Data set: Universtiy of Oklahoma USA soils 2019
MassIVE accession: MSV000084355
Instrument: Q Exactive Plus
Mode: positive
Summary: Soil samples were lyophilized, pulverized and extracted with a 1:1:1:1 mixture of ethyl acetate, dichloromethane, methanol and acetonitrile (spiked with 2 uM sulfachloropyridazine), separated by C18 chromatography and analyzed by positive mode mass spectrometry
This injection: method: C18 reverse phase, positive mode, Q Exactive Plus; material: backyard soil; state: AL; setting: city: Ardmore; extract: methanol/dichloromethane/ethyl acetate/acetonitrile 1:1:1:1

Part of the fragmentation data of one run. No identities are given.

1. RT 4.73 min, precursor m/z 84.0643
56.0502:999 67.0549:70

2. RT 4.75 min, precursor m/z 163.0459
140.0296:999 163.0457:586 139.9820:293 116.9663:167 80.9455:95 105.0336:82 122.0189:75 138.0338:64 84.9600:57

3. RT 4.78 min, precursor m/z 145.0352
122.0193:999 145.0351:121 97.0079:103 78.9975:72 60.9871:52 121.9661:47 104.0088:34

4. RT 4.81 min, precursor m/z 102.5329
56.9655:999 79.0183:446 88.0235:172 70.0131:88

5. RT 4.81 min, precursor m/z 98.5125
56.9655:999

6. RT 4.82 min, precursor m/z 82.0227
56.9655:999 79.0182:103

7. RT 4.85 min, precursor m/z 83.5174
56.0502:999 67.4418:152 58.9720:145 70.4738:127

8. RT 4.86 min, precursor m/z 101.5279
56.9655:999 79.0183:520 70.0131:182 88.0235:158

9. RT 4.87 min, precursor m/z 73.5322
56.0502:999 57.0342:343 55.0550:122 57.0704:77 50.7871:64 53.8523:62 59.1210:58 54.0691:56

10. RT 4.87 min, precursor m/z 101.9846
56.9655:999 79.0183:525 88.0235:251 70.0131:141

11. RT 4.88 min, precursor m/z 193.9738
135.0440:999 58.0658:258 107.0493:187

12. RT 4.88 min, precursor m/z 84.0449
84.0448:999 56.0502:198

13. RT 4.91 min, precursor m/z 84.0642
56.0502:999

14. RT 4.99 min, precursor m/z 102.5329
56.9655:999 79.0183:457 88.0236:195 70.0130:97

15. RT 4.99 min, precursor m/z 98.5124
56.9655:999

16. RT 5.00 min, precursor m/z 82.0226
56.9655:999 67.5104:186 76.5157:116 71.2730:66 58.5053:52

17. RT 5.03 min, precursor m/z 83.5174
56.0501:999 68.6434:178 74.6529:151

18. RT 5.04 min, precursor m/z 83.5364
56.0502:999 70.7375:340 70.7409:265 61.2770:173 56.6573:149 52.6037:130

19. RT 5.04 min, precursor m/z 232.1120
232.1118:999 84.9601:457 143.9966:103 125.9861:81 98.9758:68 158.9283:66 102.9706:57 176.9378:54 56.9655:49 162.1274:46 176.9542:45 116.9860:43 217.0882:38 185.9599:36

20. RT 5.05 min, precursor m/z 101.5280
56.9654:999 79.0183:522 70.0131:183 88.0235:151

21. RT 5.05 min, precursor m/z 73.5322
56.0502:999 57.0341:514 55.0549:382 56.0582:185 57.0706:111 55.8748:86 60.2330:78

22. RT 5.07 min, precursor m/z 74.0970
74.0970:999 56.0502:102 57.0342:48 57.0705:14

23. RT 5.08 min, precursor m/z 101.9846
56.9655:999 79.0184:571 88.0235:264 70.0131:152

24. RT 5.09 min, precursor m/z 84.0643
56.0502:999 67.0548:52

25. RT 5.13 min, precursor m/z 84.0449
84.0448:999 56.0502:188 57.0706:8

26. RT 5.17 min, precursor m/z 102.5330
56.9655:999 79.0183:415 88.0235:166 70.0132:35

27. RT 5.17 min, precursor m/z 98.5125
56.9655:999

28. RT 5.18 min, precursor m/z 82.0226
56.9655:999 79.0183:58 71.0296:40

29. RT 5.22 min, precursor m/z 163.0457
140.0297:999 163.0456:610 139.9820:206 116.9663:106 122.0194:66 80.9454:64 138.0340:63 84.9601:60 105.0337:50 98.9556:32

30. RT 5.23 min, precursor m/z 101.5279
56.9654:999 79.0183:497 70.0131:169 88.0235:152

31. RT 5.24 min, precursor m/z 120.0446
102.0916:999 120.0446:231 74.0606:87 103.0547:73 52.0088:42

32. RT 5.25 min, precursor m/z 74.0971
74.0969:999 56.0502:106 57.0342:44 57.0705:15

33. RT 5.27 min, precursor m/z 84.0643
56.0502:999 67.0550:51

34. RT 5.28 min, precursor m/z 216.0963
57.0706:999 56.9654:315 198.1271:214 92.9499:72 193.0172:70 211.0271:70 170.0950:68 84.9598:58 157.0254:52 165.0485:46 156.0797:44 73.0453:36 154.0655:33

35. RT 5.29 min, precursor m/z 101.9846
56.9655:999 79.0183:470 88.0235:235 70.0131:149

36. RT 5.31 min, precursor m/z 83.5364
56.0501:999 71.0261:323 55.0551:177 71.0228:176

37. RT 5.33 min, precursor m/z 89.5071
72.0813:999 72.0450:123 61.0291:119 70.0657:31

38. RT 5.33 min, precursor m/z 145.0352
122.0193:999 145.0351:164 97.0079:113 121.9663:81 78.9975:63 104.0088:38 60.9872:36 62.9298:30

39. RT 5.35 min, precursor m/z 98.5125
56.9655:999

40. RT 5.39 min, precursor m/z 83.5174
56.0502:999 52.3946:456 56.2063:448 61.9480:445 77.8592:440

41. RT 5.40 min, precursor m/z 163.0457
140.0297:999 163.0457:633 139.9819:170 116.9663:94 138.0340:85 122.0191:67 80.9456:63 105.0335:61 84.9602:52

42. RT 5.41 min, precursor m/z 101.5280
56.9654:999 79.0183:515 70.0131:171 88.0235:162

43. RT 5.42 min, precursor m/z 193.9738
135.0440:999 58.0658:247 107.0492:190 166.0861:40 56.9654:34

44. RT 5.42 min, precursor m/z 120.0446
102.0915:999 120.0447:350 58.0658:68 59.0585:44 59.0740:40

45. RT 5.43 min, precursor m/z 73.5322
56.0502:999 57.0342:279 62.1578:68 65.2452:63

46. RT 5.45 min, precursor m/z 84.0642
56.0502:999 67.0549:38

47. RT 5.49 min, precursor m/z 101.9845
56.9655:999 79.0184:545 88.0235:239 70.0132:116

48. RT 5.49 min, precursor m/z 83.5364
56.0501:999 71.1799:421 55.7878:187 72.2984:175 51.0815:168

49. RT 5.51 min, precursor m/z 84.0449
84.0448:999 56.0502:225 70.9396:11

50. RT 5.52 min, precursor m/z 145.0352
122.0193:999 145.0351:165 97.0079:104 121.9662:83 78.9975:67 60.9872:49 104.0088:41 62.9297:33

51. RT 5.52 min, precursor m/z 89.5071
72.0813:999 61.0290:177 72.0449:92 70.0657:49

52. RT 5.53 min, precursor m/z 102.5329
56.9655:999 79.0184:377 88.0235:235 70.0130:101

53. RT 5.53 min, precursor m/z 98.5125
56.9655:999 70.0657:33

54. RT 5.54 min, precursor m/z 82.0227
56.9655:999 67.5105:128 71.2742:67 72.3131:49 76.5156:48

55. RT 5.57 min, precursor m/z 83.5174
56.0502:999 55.0550:255 57.1746:219

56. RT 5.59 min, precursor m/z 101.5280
56.9655:999 79.0183:520 70.0131:163 88.0235:156

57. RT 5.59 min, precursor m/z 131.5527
122.0193:999 86.0968:778 99.0036:501 97.0079:108 78.9974:57 80.9932:42 60.9871:41 69.0704:39 104.0089:31

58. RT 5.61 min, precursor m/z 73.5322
56.0501:999 57.0342:422 56.0582:131 60.6323:82

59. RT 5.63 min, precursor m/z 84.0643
56.0502:999

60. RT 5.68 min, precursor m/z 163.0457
140.0296:999 163.0456:651 139.9820:207 105.0338:142 116.9663:85 138.0342:82 122.0196:76 84.9602:67 80.9455:58 70.9555:41 107.0855:37 103.0545:36

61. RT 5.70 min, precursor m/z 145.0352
122.0193:999 145.0351:178 97.0079:115 121.9661:97 78.9976:65 60.9871:42 62.9297:39 104.0088:35

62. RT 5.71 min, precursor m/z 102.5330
56.9655:999 79.0183:357 88.0235:205 70.0130:119

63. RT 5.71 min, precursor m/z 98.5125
56.9655:999 70.0655:32

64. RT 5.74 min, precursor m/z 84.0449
84.0448:999 56.0502:211 67.0548:12 57.0704:8

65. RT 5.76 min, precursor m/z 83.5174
56.0502:999 55.0764:420

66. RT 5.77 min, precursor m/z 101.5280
56.9654:999 79.0183:482 70.0131:157 88.0235:156 59.0610:32

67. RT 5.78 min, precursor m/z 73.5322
56.0502:999 57.0341:340 71.5569:145 56.0583:138 53.6633:72 56.8314:70 57.0707:62 63.4626:62 55.0550:62 61.9782:56

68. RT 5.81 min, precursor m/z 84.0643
56.0502:999

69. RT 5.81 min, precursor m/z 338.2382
338.2380:999 127.0367:13 84.9599:9 289.8937:9 56.9656:8 193.9015:8 109.9986:8 118.1063:7

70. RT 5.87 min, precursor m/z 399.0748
399.0742:999 197.0120:826 105.0337:736 149.0595:614 215.0225:246 56.9655:241 371.0793:208 179.0011:153 220.0274:138 267.0538:126 84.9601:106 95.0494:46 202.0172:29 389.0897:29

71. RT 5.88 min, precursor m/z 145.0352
122.0192:999 145.0350:196 121.9662:123 97.0079:115 78.9975:54 60.9871:46 62.9296:39 104.0088:38

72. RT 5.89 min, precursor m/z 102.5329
56.9655:999 79.0183:364 88.0236:215 70.0132:92

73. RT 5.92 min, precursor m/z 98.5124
56.9655:999 70.0165:59 70.0655:37

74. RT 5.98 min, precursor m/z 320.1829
320.1823:999 260.1611:46 182.1174:13 136.1117:13 264.1126:10 200.1281:9 84.9603:8 73.0502:8 187.8884:7

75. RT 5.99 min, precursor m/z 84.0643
56.0502:999

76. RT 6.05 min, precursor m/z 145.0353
122.0193:999 145.0352:212 97.0079:145 121.9662:141 62.9297:67 78.9976:63 104.0087:36 60.9871:36

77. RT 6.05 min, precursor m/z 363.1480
335.1522:999 353.1628:279 358.1679:251 317.1403:105 363.1469:88 56.9655:62 281.1418:57 263.1310:42

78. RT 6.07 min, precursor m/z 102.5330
56.9655:999 79.0184:376 88.0236:168 70.0133:109

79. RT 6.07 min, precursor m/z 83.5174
71.1921:999 56.0501:838 71.1888:728 76.4016:441 56.5637:409 56.3775:402

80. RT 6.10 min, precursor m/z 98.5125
56.9655:999 57.0454:37 70.0656:36

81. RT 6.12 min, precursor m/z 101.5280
56.9655:999 79.0183:476 88.0235:166 70.0131:149 59.0610:42

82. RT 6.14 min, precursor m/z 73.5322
56.0502:999 57.0342:428 57.0704:124 60.7253:93 55.1414:89 65.7586:83 69.2559:77 54.4997:75

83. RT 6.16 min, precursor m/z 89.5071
72.0813:999 72.0449:159 61.0291:154

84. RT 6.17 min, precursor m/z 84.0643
56.0502:999

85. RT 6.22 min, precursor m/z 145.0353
122.0193:999 145.0352:233 121.9662:174 97.0080:134 62.9297:88 78.9975:55 60.9871:40 104.0088:38

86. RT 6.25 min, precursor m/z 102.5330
56.9655:999 79.0183:515 88.0235:165 70.0130:157

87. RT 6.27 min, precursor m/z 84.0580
56.0502:999 84.0559:965

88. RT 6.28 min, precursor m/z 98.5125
56.9655:999 57.0454:37

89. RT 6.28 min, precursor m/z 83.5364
56.0502:999 71.2845:442 81.9027:210 51.8538:184 73.3049:183 74.5296:171

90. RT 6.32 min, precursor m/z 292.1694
292.1682:999 250.1873:110 56.9654:62 210.0908:38 262.1227:33 248.1049:22 84.9601:21 156.9178:17 124.9719:17 222.0906:17 277.1435:16

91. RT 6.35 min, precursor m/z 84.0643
56.0502:999 67.0550:33
